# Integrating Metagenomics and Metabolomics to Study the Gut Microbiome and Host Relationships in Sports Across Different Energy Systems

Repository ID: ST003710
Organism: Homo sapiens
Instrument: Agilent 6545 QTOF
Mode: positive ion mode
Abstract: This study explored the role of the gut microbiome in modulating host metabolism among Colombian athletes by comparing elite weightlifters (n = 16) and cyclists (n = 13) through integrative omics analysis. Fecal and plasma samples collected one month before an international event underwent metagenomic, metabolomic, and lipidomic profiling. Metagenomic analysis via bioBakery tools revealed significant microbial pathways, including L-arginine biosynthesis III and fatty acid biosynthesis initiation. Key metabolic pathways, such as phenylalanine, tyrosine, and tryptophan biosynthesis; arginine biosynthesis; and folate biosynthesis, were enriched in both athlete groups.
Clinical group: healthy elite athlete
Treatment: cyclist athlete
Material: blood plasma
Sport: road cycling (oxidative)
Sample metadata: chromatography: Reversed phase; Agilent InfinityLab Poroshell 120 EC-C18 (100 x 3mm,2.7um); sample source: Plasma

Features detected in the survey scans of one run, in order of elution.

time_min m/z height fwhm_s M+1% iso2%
6.53 121.065 7.1e3 5 15 -
6.53 211.096 4.6e3 4 - -
6.53 105.070 4.3e3 5 - -
6.53 135.080 3.7e3 4 - -
6.53 150.067 2.8e3 4 - -
6.53 299.070 2.0e3 4 - -
6.53 77.039 1.8e3 6 - -
6.53 103.054 1.7e3 6 - -
6.53 108.057 1.6e3 5 - -
6.53 136.051 1.6e3 4 - -
6.53 121.072 1.4e3 48 - -
6.53 105.045 1.3e3 7 - -
6.57 75.974 1.6e3 15 - -
6.57 119.088 1.3e3 11 - -
6.67 302.233 7.0e3 4 - -
6.67 221.190 2.8e3 9 24 -
6.73 312.217 2.1e3 4 - -
6.80 302.233 2.5e3 6 - -
6.80 77.941 1.7e3 17 - -
6.81 165.054 1.3e3 7 - -
6.83 157.050 2.5e3 5 - -
6.85 299.110 3.0e3 5 - -
6.90 102.092 2.0e3 6 - -
6.91 89.940 2.3e3 31 - -
6.91 270.280 2.2e3 5 - -
6.96 229.170 1.4e3 5 - -
7.00 253.196 6.3e3 4 22 -
7.00 505.146 2.7e3 4 29 -
7.00 346.009 2.2e3 7 21 -
7.00 121.101 1.6e3 4 - -
7.00 351.164 1.4e3 4 - -
7.00 209.155 1.3e3 5 - -
7.01 464.119 2.9e3 4 33 51
7.01 270.197 2.2e3 4 - -
7.01 105.070 1.6e3 6 - -
7.01 109.102 1.4e3 4 - -
7.06 191.071 2.0e3 5 - -
7.18 226.180 4.4e3 4 - -
7.18 198.186 4.2e3 4 - -
7.19 151.075 3.5e3 4 - -
7.19 163.149 1.5e3 8 - -
7.19 57.935 1.3e3 10 - -
7.23 102.055 1.4e3 11 - -
7.24 314.251 3.0e3 5 - -
7.24 75.974 1.5e3 13 - -
7.26 294.169 2.0e3 4 - -
7.29 283.242 5.1e3 5 - -
7.29 123.117 1.5e3 5 - -
7.29 301.253 1.3e3 4 - -
7.36 77.039 1.7e3 8 - -
7.39 358.259 2.3e3 5 39 -
7.41 777.694 3.3e3 4 - -
7.41 106.943 1.6e3 16 - -
7.41 116.973 1.4e3 8 - -
7.44 72.946 2.0e3 66 - -
7.46 273.222 1.8e3 4 - -
7.47 255.211 6.2e3 4 - -
7.47 507.161 1.8e3 4 - -
7.49 246.152 3.3e3 4 18 -
7.51 207.175 2.0e3 55 - -
7.52 663.963 4.2e3 9 - -
7.52 804.811 4.0e3 8 81 -
7.52 919.641 4.0e3 10 - -
7.52 920.209 3.1e3 8 - -
7.52 829.877 3.0e3 6 - -
7.52 715.612 3.0e3 10 - -
7.52 663.862 2.9e3 11 84 -
7.52 715.837 2.2e3 8 - -
7.52 1072.575 1.8e3 9 175 -
7.54 948.512 8.8e3 8 - -
7.54 805.061 5.9e3 9 - -
7.54 830.324 5.3e3 10 - -
7.54 919.782 5.0e3 9 - -
7.54 920.068 4.8e3 8 - -
7.54 664.063 4.8e3 8 - -
7.54 738.068 4.6e3 9 - -
7.54 804.685 3.0e3 10 23 -
7.54 663.763 2.6e3 8 84 -
7.54 919.495 2.6e3 8 - -
7.54 948.426 2.2e3 9 - -
7.54 920.360 1.3e3 8 - -
7.56 737.401 7.1e3 9 16 -
7.56 947.796 6.9e3 12 55 -
7.56 948.655 4.9e3 14 - -
7.56 805.187 4.8e3 9 - -
7.56 919.925 4.7e3 12 - -
7.56 1073.074 3.6e3 8 - -
7.56 257.228 3.0e3 5 - -
7.56 830.002 2.8e3 10 - -
7.56 947.651 2.5e3 9 - -
7.56 948.277 2.4e3 11 - -
7.56 948.136 2.3e3 12 - -
7.56 737.675 2.3e3 9 145 -
7.56 512.268 2.2e3 5 37 -
7.56 715.388 1.8e3 7 199 -
7.56 1072.740 1.7e3 15 137 -
7.57 737.957 7.6e3 10 - -
7.57 804.935 4.3e3 9 67 -
7.57 664.163 3.4e3 10 - -
7.57 829.323 3.0e3 9 - -
7.57 737.292 2.5e3 10 71 -
7.57 737.784 2.4e3 8 73 -
7.57 715.501 2.4e3 12 - -
7.57 715.945 1.9e3 11 - -
7.57 948.307 1.7e3 11 - -
7.57 948.559 1.6e3 13 - -
7.57 955.779 1.3e3 5 - -
7.59 568.244 6.8e3 4 28 -
7.59 830.200 6.7e3 10 - -
7.59 299.139 5.5e3 4 - -
7.59 584.262 4.5e3 4 - -
7.59 285.124 3.9e3 7 - -
7.59 583.256 2.8e3 4 - -
7.59 607.254 2.8e3 4 - -
7.59 639.188 1.9e3 4 - -
7.59 637.175 1.8e3 4 - -
7.59 638.183 1.6e3 4 - -
7.66 209.117 4.8e3 4 - -
7.66 251.128 2.7e3 4 - -
7.66 942.954 1.4e3 7 - -
7.67 805.564 1.3e3 14 - -
7.69 430.296 8.8e3 5 39 -
7.69 448.307 5.4e3 4 38 -
7.69 432.311 4.4e3 4 31 -
7.69 488.297 3.9e3 7 33 -
7.69 1047.840 2.6e3 9 - -
7.69 337.253 2.4e3 4 - -
7.69 210.186 1.6e3 4 - -
7.69 274.093 1.5e3 6 - -
7.70 626.356 1.4e3 4 - -
7.70 943.258 1.3e3 4 - -
7.72 1096.791 1.7e3 5 - -
7.72 1096.415 1.4e3 9 - -
7.77 464.282 3.1e3 3 - -
7.79 328.249 6.8e3 5 - -
7.80 177.128 3.6e3 7 - -
7.80 360.274 2.1e3 3 - -
7.82 585.271 6.3e3 5 40 -
7.82 149.024 3.3e3 5 - -
7.82 100.957 1.9e3 25 - -
7.82 112.099 1.3e3 17 - -
7.85 275.201 4.4e3 4 - -
7.87 198.185 5.0e3 4 - -
7.87 257.175 3.6e3 4 - -
7.87 233.190 2.8e3 5 - -
7.90 249.222 2.3e3 10 - -
7.95 98.984 2.1e3 6 - -
7.99 107.049 8.8e3 5 11 -
7.99 334.123 4.4e3 4 - -
7.99 318.079 4.1e3 4 - -
7.99 512.335 3.1e3 9 - -
7.99 205.122 2.4e3 6 - -
7.99 295.063 2.2e3 5 - -
7.99 147.080 2.1e3 8 - -
7.99 261.081 2.0e3 6 - -
8.00 128.951 1.6e3 4 - -
8.00 384.275 1.3e3 4 - -
8.02 119.088 1.4e3 18 - -
8.04 102.091 8.2e3 5 7 -
8.04 223.133 6.8e3 4 - -
8.04 95.086 2.1e3 12 - -
8.04 175.148 2.0e3 7 - -
8.04 193.159 1.7e3 10 - -
8.05 123.117 1.5e3 11 - -
8.05 99.958 1.3e3 132 - -
8.08 250.178 4.6e3 10 14 -
8.08 109.101 3.1e3 13 - -
8.10 211.170 2.3e3 13 - -
8.15 106.992 2.3e3 7 - -
8.15 195.101 1.3e3 8 - -
8.17 223.064 1.6e3 11 - -
8.18 279.094 5.7e3 5 24 -
8.18 225.043 1.9e3 8 - -
8.18 116.973 1.6e3 12 - -
8.20 262.216 1.6e3 4 - -
8.23 77.039 4.5e3 7 - -
8.23 330.264 3.7e3 6 - -
8.27 991.391 1.6e3 5 - -
8.28 225.197 2.8e3 5 - -
8.28 991.496 1.7e3 5 - -
8.30 601.264 2.3e3 4 - -
8.30 222.113 1.5e3 31 - -
8.32 289.217 4.6e3 4 - -
8.35 1026.390 2.1e3 6 - -
8.35 416.317 1.7e3 7 - -
8.37 117.935 1.6e3 11 - -
8.37 599.251 1.4e3 4 - -
8.37 616.252 1.3e3 5 - -
8.38 1026.516 1.7e3 7 - -
8.43 249.222 4.2e3 9 25 -
8.43 100.957 2.0e3 7 - -
8.45 273.110 2.0e3 6 - -
8.45 233.117 1.7e3 6 - -
8.45 149.060 1.4e3 8 - -
8.48 987.840 2.6e3 4 90 -
8.48 987.952 2.3e3 9 - -
8.48 988.405 1.3e3 5 - -
8.48 80.940 1.3e3 13 - -
8.50 387.253 4.0e3 4 - -
8.50 883.655 3.7e3 8 - -
